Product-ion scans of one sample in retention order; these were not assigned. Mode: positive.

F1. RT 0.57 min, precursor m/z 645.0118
Mass	Intensity
560.0449	799
511.3065	685
509.1557	970
486.1414	914
481.4478	856
478.4922	999
458.9576	656
418.3920	685
216.0116	628
212.0906	885

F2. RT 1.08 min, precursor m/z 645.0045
Mass	Intensity
645.0005	999
624.9816	181
602.0270	194
594.3980	194
586.7234	188
510.6876	221
343.8574	228
313.3221	228
265.8499	215
250.9700	181

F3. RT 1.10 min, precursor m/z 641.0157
Mass	Intensity
603.0195	627
602.0245	720
592.9534	651
500.8163	999
475.0666	581
462.8004	859
425.8990	697
356.7604	604
354.9089	581
204.8971	627

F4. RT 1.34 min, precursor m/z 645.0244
Mass	Intensity
645.0175	999
602.0330	666
581.9344	476
578.9646	381
488.4008	539
393.1631	365
330.9615	539
295.9206	428
278.9060	333
255.9878	476

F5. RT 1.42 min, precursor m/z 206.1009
Mass	Intensity
188.0714	999
159.0915	70
146.0606	299
145.0845	98
143.0716	143
132.0778	85
124.9572	53
118.0630	55
109.1025	130
83.0184	55

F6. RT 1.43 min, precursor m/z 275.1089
Mass	Intensity
275.1100	999
271.0665	100
251.9662	115
230.0226	49
227.0548	85
197.8915	58
164.1188	79
136.1186	70
128.0384	73
83.0226	79

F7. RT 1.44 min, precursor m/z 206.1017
Mass	Intensity
189.0695	65
188.0705	999
170.0638	83
147.0629	95
146.0595	521
130.0625	86
119.0732	72
118.0597	149
117.0734	115
115.0534	104

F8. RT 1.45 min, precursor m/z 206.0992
Mass	Intensity
189.0732	195
188.0706	999
187.9842	107
147.0690	73
146.0550	303
142.0636	110
132.0788	61
130.0632	76
118.0653	286
115.0572	110

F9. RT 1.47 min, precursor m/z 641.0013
Mass	Intensity
623.0395	710
622.0429	710
606.1868	605
602.0259	999
524.7256	789
518.0081	605
477.9880	736
395.9243	710
208.0170	868
205.0282	841

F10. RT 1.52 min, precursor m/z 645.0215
Mass	Intensity
581.0785	999
546.0582	472
519.0154	472
454.0056	491
450.9667	509
416.9958	454
373.9689	454
324.9030	454
190.0340	454
175.0293	418

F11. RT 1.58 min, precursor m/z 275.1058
Mass	Intensity
259.1217	969
246.9846	818
244.9270	787
243.9976	848
223.9914	909
219.8991	696
211.9386	696
191.9632	999

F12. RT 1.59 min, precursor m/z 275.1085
Mass	Intensity
275.1048	999
273.2454	64
211.9869	76
198.9394	47
158.9266	58
84.0829	88
79.9729	111

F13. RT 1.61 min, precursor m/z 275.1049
Mass	Intensity
275.1088	999
257.9125	58
252.0709	56
251.9989	52
231.0823	186
220.9089	40
173.0276	50
171.0643	79
144.0788	38
112.9890	38

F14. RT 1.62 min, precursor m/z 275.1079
Mass	Intensity
275.1093	999
245.9579	54
231.9594	92
194.9258	46
179.0381	65

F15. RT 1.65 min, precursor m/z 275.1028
Mass	Intensity
264.0659	666
229.9711	555
220.8062	999

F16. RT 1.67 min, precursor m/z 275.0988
Mass	Intensity
265.8826	894
251.9820	710
218.9282	867
217.1050	684
179.9351	657
166.9768	578
152.9443	526
142.0486	999
113.0354	736

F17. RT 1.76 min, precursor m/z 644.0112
Mass	Intensity
644.0110	999
641.0096	256
622.0280	92
602.0245	151
582.8218	61
546.4895	100
530.9449	123
439.9916	61
208.9613	74
155.0367	61

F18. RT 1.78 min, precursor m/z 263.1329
Mass	Intensity
263.1336	362
261.1305	999
261.0794	18
260.0611	21
256.8943	31
239.9954	20
219.8720	33
193.0642	28
133.0142	21

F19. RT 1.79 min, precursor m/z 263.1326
Mass	Intensity
263.1343	316
261.1301	999
259.7569	28
254.0721	32
234.1058	33
226.8540	28
221.9186	28
183.0268	36
177.9744	31
144.0804	28

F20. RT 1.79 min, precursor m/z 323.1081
Mass	Intensity
295.0928	71
278.0897	69
277.0952	999
251.0825	170
233.0748	72
230.9822	58
207.0520	80
189.0500	129
149.0151	87
148.0874	60

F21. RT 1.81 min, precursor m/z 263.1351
Mass	Intensity
263.1378	253
261.1846	25
261.1304	999
250.0335	32
247.9124	25
241.0642	38
240.9038	18
180.9740	23
135.9303	22
133.9013	31

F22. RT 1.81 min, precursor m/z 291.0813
Mass	Intensity
291.0772	560
289.0875	999
253.8922	97
251.0775	91
250.9754	97
249.9213	88
249.0434	117
231.0804	194
227.1970	100
195.0532	148

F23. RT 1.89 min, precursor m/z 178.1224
Mass	Intensity
178.1203	999
166.9832	81
154.9406	62
150.0157	150
146.9596	72
130.9998	50
119.0482	198
105.0178	50
86.1000	64
84.9664	83

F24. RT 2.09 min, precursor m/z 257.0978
Mass	Intensity
257.0982	999
239.1527	52
233.9255	48
225.0979	82
203.0650	46
193.1197	56
177.0373	52
133.0844	54

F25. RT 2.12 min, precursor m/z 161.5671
Mass	Intensity
149.0500	676
148.0677	382
145.0121	632
139.0576	852
126.0435	999

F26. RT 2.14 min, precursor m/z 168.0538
Mass	Intensity
168.0543	999
163.0286	35
162.0118	35
148.0573	140
147.0351	37
139.0518	119
136.0391	34
126.0454	36
125.9845	34
84.9612	51

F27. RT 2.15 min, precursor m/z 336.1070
Mass	Intensity
334.1195	999
295.1184	512
293.0828	475
265.0920	524
249.0421	597
233.0645	719
221.0683	573
195.0541	475
163.0267	488
115.0108	488

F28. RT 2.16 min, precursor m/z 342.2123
Mass	Intensity
342.2137	999
340.1294	278
298.1666	382
297.1440	271
274.0954	271
273.1242	271
254.9211	222
249.0396	187
216.0829	236
156.0700	187

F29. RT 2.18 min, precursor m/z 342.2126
Mass	Intensity
301.8834	794
271.1237	692
246.9132	692
242.0558	871
143.9904	538
129.0526	589
121.0196	717
103.0397	666
85.0206	845
80.0915	999

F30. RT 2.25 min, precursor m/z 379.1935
Mass	Intensity
379.1950	999
377.2007	159
371.2408	163
362.2872	103
342.0088	116
341.8839	113
288.1353	133
242.0680	93
163.0320	113
80.9481	100

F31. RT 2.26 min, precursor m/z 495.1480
Mass	Intensity
495.1501	999
433.2672	81
431.1781	100
420.6966	85
401.7856	87
375.2002	135
361.9673	78
347.1659	74
260.0621	74
233.0896	81

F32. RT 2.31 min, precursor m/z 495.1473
Mass	Intensity
495.1472	999
482.4067	68
435.7003	54
416.2530	54
413.1617	58
377.2191	65
375.1969	176
277.0862	58
258.9532	68
151.0751	70

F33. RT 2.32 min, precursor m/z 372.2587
Mass	Intensity
372.2592	522
355.1733	108
349.2431	108
348.9800	125
337.1584	153
327.2005	999
133.0808	244
103.0371	144
100.0847	125
89.0578	122

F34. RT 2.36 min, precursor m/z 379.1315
Mass	Intensity
379.1294	658
377.1388	999
354.8849	41
321.1239	82
320.1469	38
319.1359	195
277.0944	42
265.0992	47
207.0509	47
155.0154	43

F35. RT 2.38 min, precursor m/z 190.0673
Mass	Intensity
190.0677	999
174.0109	71
169.0526	64
168.0542	270
167.9733	108
161.0623	476
148.0465	60
143.0388	58
139.0471	79
135.1275	60

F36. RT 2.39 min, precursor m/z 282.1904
Mass	Intensity
282.1880	999
234.9766	68
188.0652	62
186.9905	75
178.1161	60
177.1139	195
166.1046	95
146.0634	64
133.0796	112
89.0566	274

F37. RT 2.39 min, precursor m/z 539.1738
Mass	Intensity
539.1745	999
537.1917	65
450.0512	56
437.2350	58
420.2350	67
419.2506	55
419.2208	69
375.2021	66
258.1431	52
140.9621	53

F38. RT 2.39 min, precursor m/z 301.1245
Mass	Intensity
301.1246	999
283.1824	47
228.9942	35
226.0236	55
197.1153	60
195.0271	55
166.1211	40
144.0968	33
135.0568	49
86.0954	47

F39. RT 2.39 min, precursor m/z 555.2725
Mass	Intensity
553.1912	999
471.0605	186
470.9706	232
393.2137	226
331.9076	192
321.7920	238
205.0873	203
179.0649	226
127.0559	232
84.0434	180

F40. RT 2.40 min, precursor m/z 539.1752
Mass	Intensity
539.1763	999
537.2070	38
439.2530	26
438.2403	46
437.2395	73
419.2223	135
331.1806	27
249.1164	27
226.9897	25
213.0342	25

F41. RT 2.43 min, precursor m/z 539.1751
Mass	Intensity
539.1765	999
509.0710	25
459.2128	38
439.2376	50
437.2341	43
419.2235	172
410.0670	24
372.0916	24
236.0761	35
221.1471	26

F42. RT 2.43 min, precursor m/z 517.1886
Mass	Intensity
515.2204	92
495.1052	85
495.0584	115
458.9839	105
438.2326	141
437.2355	999
417.2578	102
269.8530	77
258.9709	125
151.0058	79

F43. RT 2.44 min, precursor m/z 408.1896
Mass	Intensity
408.1881	999
363.1595	454
360.9254	158
286.3375	140
271.1102	180
261.0832	162
231.0759	144
209.0319	148
189.0999	234
130.0857	148

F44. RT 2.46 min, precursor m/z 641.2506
Mass	Intensity
373.2275	25
372.2298	170
371.2268	999
283.1685	32
271.0291	172
221.1363	37
177.1131	89
156.0108	155
133.0857	239
89.0585	163

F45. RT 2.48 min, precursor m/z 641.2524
Mass	Intensity
373.2323	24
372.2288	188
371.2270	999
272.0314	24
271.0311	125
177.1138	102
156.0107	134
134.0893	32
133.0849	277
89.0597	143

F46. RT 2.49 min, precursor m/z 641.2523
Mass	Intensity
373.2423	30
372.2326	153
371.2271	999
271.0329	119
221.1384	57
177.1132	108
156.0107	120
134.0928	34
133.0854	168
89.0598	123

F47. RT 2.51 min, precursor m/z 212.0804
Mass	Intensity
212.0813	999
195.1120	45
183.0769	305
177.1624	54
176.9843	72
161.0664	111
148.0571	40
146.0416	40
139.0526	80
104.0291	41

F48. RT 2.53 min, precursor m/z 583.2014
Mass	Intensity
583.2026	999
535.9202	44
483.2683	48
482.2623	42
464.2572	38
463.2507	102
317.0018	44
225.0719	36
205.0067	32
109.0041	34

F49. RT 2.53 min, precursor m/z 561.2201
Mass	Intensity
482.2691	347
481.2624	999
481.2116	64
423.2272	51
380.0322	51
341.0189	59
337.1055	64
293.0206	74
239.0269	46
172.0419	49

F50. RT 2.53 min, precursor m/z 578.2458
Mass	Intensity
505.7426	31
497.2120	53
483.2724	45
482.2722	240
481.2631	999
450.0742	45
437.2298	51
303.1076	35
251.0241	34
102.8883	45

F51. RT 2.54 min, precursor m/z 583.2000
Mass	Intensity
583.1956	999
567.2831	83
562.7908	105
531.8555	85
464.2586	203
463.2461	123
351.1432	90
233.0757	93
232.0939	110
125.0822	83

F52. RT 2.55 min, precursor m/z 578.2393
Mass	Intensity
575.2231	90
483.2769	80
482.2632	220
481.2623	999
435.2069	92
408.1927	90
323.8368	69
263.0627	65
189.0447	148
176.0451	69

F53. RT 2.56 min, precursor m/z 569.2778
Mass	Intensity
569.2774	999
567.2883	85
566.3361	56
550.2702	59
549.2531	62
481.2691	134
437.2345	59
217.0927	44
147.0867	52
109.0083	45

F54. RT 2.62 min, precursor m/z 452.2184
Mass	Intensity
452.2177	999
394.2143	88
393.2099	662

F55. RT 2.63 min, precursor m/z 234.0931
Mass	Intensity
234.0954	999
205.0888	296
183.0779	415
181.0366	107
161.0648	255
155.0469	353
148.0555	119
145.0155	125
139.0526	107
138.0332	136

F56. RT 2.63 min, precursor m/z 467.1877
Mass	Intensity
467.1846	389
465.1940	999
465.1334	47
407.1840	218
381.1275	41
350.1879	39
349.1799	68
326.0105	32
233.0692	51
191.0356	34

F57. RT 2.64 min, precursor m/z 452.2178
Mass	Intensity
452.2179	999
394.2109	73
393.2100	473

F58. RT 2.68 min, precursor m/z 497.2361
Mass	Intensity
497.2343	999
495.2425	759
495.1403	37
488.9966	15
475.4655	17
451.2132	30
393.2102	27
315.1094	18
233.0851	19
183.1252	22

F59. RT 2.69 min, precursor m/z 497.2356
Mass	Intensity
497.2359	999
495.3376	11
495.2409	731
451.2029	10
437.2368	32
402.3951	9
377.1505	9
270.0665	10
262.9890	10
217.1005	16

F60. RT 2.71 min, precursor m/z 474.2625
Mass	Intensity
460.2832	147
459.2794	999
415.2533	38
371.2289	27
309.1893	23
221.1372	62
177.1116	202
133.0854	397
103.0379	42
89.0595	415

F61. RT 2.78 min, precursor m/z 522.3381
Mass	Intensity
522.3348	56
520.3321	915
505.3094	46
504.3086	212
503.3061	999
265.1638	42
221.1378	64
177.1116	205
133.0856	454
89.0594	466

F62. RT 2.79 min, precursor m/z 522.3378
Mass	Intensity
522.3381	48
520.3329	947
505.3107	53
504.3096	207
503.3058	999
221.1378	65
177.1113	228
133.0854	492
89.0594	490
87.0433	39

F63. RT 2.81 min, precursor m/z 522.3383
Mass	Intensity
522.3361	45
520.3328	891
505.3097	49
504.3091	197
503.3059	999
309.1910	41
221.1381	68
177.1115	200
133.0853	444
89.0596	481

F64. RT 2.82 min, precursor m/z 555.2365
Mass	Intensity
555.2400	979
553.2484	999
553.1313	76
539.2182	57
535.0029	56
495.2533	60
451.2154	63
435.1268	57
426.1783	62
311.1228	62

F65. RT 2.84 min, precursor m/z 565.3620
Mass	Intensity
565.3613	445
549.3365	47
548.3371	293
547.3320	999
221.1372	67
177.1122	213
134.0893	47
133.0852	616
89.0594	594
87.0444	49

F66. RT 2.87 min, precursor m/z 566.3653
Mass	Intensity
566.3646	55
564.3590	999
549.3399	45
548.3358	150
547.3322	680
221.1373	41
177.1114	135
133.0851	348
89.0593	341
87.0439	27

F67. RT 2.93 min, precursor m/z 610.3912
Mass	Intensity
610.3922	66
608.3846	999
593.3635	21
592.3635	123
591.3582	432
221.1373	36
177.1114	101
133.0854	237
89.0592	203
87.0437	23

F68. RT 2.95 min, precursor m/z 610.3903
Mass	Intensity
610.3904	71
608.3857	999
593.3663	24
592.3627	119
591.3591	464
221.1374	33
177.1119	104
133.0854	306
89.0594	270
87.0441	31

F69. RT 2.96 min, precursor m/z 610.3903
Mass	Intensity
610.3921	63
608.3852	999
593.3641	23
592.3619	122
591.3579	420
221.1389	35
177.1116	122
133.0853	291
89.0592	269
87.0446	32

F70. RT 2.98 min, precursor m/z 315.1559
Mass	Intensity
315.1554	999
293.1434	63
277.0965	104
251.0750	59
233.0706	68
189.0404	57
188.1035	62
163.0267	64
161.0667	100
89.0596	115

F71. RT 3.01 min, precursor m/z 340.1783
Mass	Intensity
340.1782	999
338.6715	13
338.1672	17
337.6753	14
316.1604	10
177.1117	7
166.0891	11
161.0658	7
133.0875	30
89.0584	8

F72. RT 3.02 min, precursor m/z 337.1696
Mass	Intensity
337.1690	999
329.1860	80
315.1556	102
277.0960	89
232.1312	68
188.1031	100
177.1101	79
166.0886	96
133.0857	89
89.0597	186

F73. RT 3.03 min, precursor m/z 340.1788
Mass	Intensity
340.1776	999
338.1729	39
316.1620	12
296.0599	10
225.0637	10
222.1411	10
188.0867	21
166.0876	18
133.0856	11
89.0592	34

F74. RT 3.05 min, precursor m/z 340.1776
Mass	Intensity
340.1783	999
338.1698	60
233.0724	19
188.1050	34
144.0775	34
138.0349	25
135.0869	22
133.0860	55
89.0567	39
87.0426	24

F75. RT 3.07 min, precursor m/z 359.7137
Mass	Intensity
351.2018	451
251.0798	184
232.1311	236
210.1183	370
188.1037	342
177.1125	348
166.0882	248
144.0768	419
133.0851	709
89.0591	999

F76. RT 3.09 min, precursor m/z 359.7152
Mass	Intensity
351.2010	464
337.1678	145
232.1301	246
210.1155	226
188.1035	536
177.1117	329
166.0896	572
144.0768	380
133.0849	667
89.0592	999

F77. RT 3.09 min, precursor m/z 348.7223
Mass	Intensity
340.2118	153
221.1391	223
177.1122	690
166.0915	110
155.0995	221
144.0785	118
133.0848	699
124.0796	174
102.0679	143
89.0594	999

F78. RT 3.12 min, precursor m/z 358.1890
Mass	Intensity
337.6789	261
337.1541	235
251.0812	217
221.1400	584
188.1042	444
166.0877	367
144.0738	492
133.0856	918
103.0395	466
89.0582	999

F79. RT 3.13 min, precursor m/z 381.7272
Mass	Intensity
373.2113	515
232.1295	169
221.1381	136
210.1191	212
188.1028	495
177.1126	341
166.0904	484
144.0778	320
133.0849	748
89.0588	999

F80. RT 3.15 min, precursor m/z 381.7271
Mass	Intensity
373.7186	135
373.2122	604
232.1304	235
210.1155	207
188.1021	328
177.1121	299
166.0892	636
144.0775	305
133.0852	910
89.0593	999

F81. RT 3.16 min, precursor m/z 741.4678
Mass	Intensity
741.4678	932
738.4562	71
725.4503	68
724.4420	168
723.4364	446
177.1118	311
133.0853	999
131.0682	123
89.0595	891
87.0426	226

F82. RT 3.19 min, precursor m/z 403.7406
Mass	Intensity
395.2241	390
265.1671	152
232.1310	282
210.1167	186
188.1027	432
177.1117	450
166.0898	381
144.0769	336
133.0849	871
89.0590	999

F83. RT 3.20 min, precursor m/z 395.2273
Mass	Intensity
221.1399	121
210.1153	111
199.1255	80
188.1012	196
177.1110	451
166.0904	285
155.0983	107
144.0768	268
133.0849	684
89.0588	999

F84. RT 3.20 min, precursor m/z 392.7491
Mass	Intensity
384.2332	118
221.1358	174
199.1262	112
177.1109	466
155.0985	152
144.0781	112
133.0853	778
102.0658	126
89.0594	999
80.0544	116

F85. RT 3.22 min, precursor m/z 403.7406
Mass	Intensity
395.7337	206
395.2274	426
232.1287	299
210.1167	264
188.1017	221
177.1113	571
166.0903	491
133.0854	532
103.0367	196
89.0591	999

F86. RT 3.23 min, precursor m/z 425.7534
Mass	Intensity
417.7472	225
417.2401	689
406.2521	225
210.1167	501
199.1244	236
188.1027	427
166.0894	391
144.0766	338
133.0848	877
89.0594	999

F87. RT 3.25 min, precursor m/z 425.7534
Mass	Intensity
417.7458	217
417.2441	448
254.1413	317
232.1301	381
188.1045	529
177.1105	236
166.0894	379
144.0764	254
133.0853	999
89.0596	873

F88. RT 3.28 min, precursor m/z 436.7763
Mass	Intensity
435.2202	631
428.2605	120
265.1631	120
221.1399	202
199.1275	165
177.1120	395
144.0753	173
133.0849	737
102.0696	128
89.0592	999

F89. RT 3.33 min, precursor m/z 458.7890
Mass	Intensity
457.2342	416
243.1505	193
221.1380	289
199.1241	252
188.1048	182
177.1114	517
166.0924	216
144.0749	185
133.0851	794
89.0596	999

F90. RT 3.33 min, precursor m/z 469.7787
Mass	Intensity
461.7751	216
461.2703	372
232.1312	265
221.1351	156
210.1147	344
188.1034	367
177.1117	253
166.0890	266
133.0844	596
89.0594	999

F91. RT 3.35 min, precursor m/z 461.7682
Mass	Intensity
243.1533	106
221.1357	132
199.1268	88
188.1036	175
177.1120	196
166.0883	226
144.0771	145
134.0900	91
133.0857	999
89.0591	708

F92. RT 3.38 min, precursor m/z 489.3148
Mass	Intensity
487.2570	275
483.2784	458
472.2970	337
232.1308	273
221.1374	299
177.1105	460
166.0896	237
144.0771	300
133.0852	944
89.0593	999

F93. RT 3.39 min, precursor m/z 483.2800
Mass	Intensity
481.2499	146
232.1327	134
221.1390	324
210.1166	142
177.1113	780
166.0925	280
144.0778	320
134.0899	137
133.0854	999
89.0590	803

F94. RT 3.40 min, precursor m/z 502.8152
Mass	Intensity
501.2621	955
309.1908	200
221.1360	366
210.1202	241
188.1031	399
177.1122	521
166.0883	236
134.0906	216
133.0856	860
89.0598	999

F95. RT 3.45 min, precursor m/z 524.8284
Mass	Intensity
523.2738	623
265.1627	163
243.1507	134
232.1301	143
221.1373	360
188.1034	282
177.1112	480
166.0906	333
133.0847	999
89.0594	746

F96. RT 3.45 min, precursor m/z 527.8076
Mass	Intensity
232.1294	244
221.1356	185
210.1173	222
188.1025	244
177.1123	555
166.0912	248
155.1008	137
144.0779	123
133.0855	999
89.0588	939

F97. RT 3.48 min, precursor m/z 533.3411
Mass	Intensity
533.3406	395
531.2842	321
527.8106	286
527.3040	547
525.3244	234
524.8317	432
188.1006	351
177.1112	354
133.0842	999
89.0596	935

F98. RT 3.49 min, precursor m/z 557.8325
Mass	Intensity
557.8308	919
549.8188	377
549.3191	742
546.8398	294
254.1417	220
188.1048	206
177.1113	500
144.0775	309
133.0854	999
89.0594	728

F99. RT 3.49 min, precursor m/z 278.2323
Mass	Intensity
278.2347	999
230.2109	164
224.0173	46
218.0962	58
186.1823	115
146.0793	54
132.0985	67
118.0770	48
104.0715	38
88.0772	39

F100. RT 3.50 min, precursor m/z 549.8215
Mass	Intensity
549.8207	185
265.1620	142
232.1297	174
210.1153	220
188.1036	228
177.1111	420
166.0899	315
144.0743	153
133.0849	999
89.0590	868

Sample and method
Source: Homo sapiens
Acquired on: maXis
Study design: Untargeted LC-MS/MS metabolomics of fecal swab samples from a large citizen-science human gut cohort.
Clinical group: healthy
Material: feces
Extract: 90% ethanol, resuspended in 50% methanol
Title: AmericanGut3K dataset
